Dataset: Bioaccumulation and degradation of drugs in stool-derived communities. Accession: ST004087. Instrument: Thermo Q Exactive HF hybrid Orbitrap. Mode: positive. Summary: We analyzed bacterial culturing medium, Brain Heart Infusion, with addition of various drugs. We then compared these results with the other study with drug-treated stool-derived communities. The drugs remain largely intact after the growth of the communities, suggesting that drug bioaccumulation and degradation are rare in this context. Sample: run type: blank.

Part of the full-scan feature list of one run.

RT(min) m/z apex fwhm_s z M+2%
2.55 137.071 5.5e4 9 - -
2.55 137.069 5.3e4 3 - -
2.55 164.539 5.1e4 2 - -
2.55 196.218 4.5e4 4 - -
2.55 174.014 3.3e4 2 - -
2.56 430.914 9.9e5 3 1 -
2.56 498.902 4.5e5 2 - -
2.56 185.115 3.8e5 6 1 71
2.56 440.869 3.7e5 3 - -
2.56 566.889 2.3e5 2 - -
2.56 374.882 1.4e5 3 - -
2.56 236.072 1.4e5 6 - -
2.56 320.864 1.3e5 4 - -
2.56 634.876 1.3e5 2 - -
2.56 164.125 1.3e5 3 - -
2.56 702.863 1.1e5 2 - -
2.56 128.954 1.1e5 4 - -
2.56 442.870 1.0e5 2 - -
2.56 540.889 1.0e5 3 - -
2.56 298.882 8.1e4 4 - -
2.56 233.079 7.1e4 7 - -
2.56 644.831 6.9e4 2 - -
2.56 61.085 6.4e4 2 - -
2.56 456.839 6.2e4 2 - -
2.56 472.902 6.1e4 2 - -
2.56 105.043 6.0e4 5 - -
2.56 446.888 6.0e4 2 - -
2.56 281.905 5.5e4 2 - -
2.56 376.878 5.2e4 2 - -
2.56 213.160 4.0e4 7 - -
2.56 157.084 3.8e4 3 - -
2.56 330.009 3.4e4 4 - -
2.56 370.886 3.0e4 6 - -
2.56 234.149 2.8e4 3 - -
2.56 508.857 1.9e5 2 - -
2.56 184.889 1.8e5 5 - -
2.56 203.053 1.4e5 2 - -
2.56 243.942 1.3e5 4 - -
2.56 218.920 1.1e5 5 - -
2.56 608.877 9.3e4 2 - -
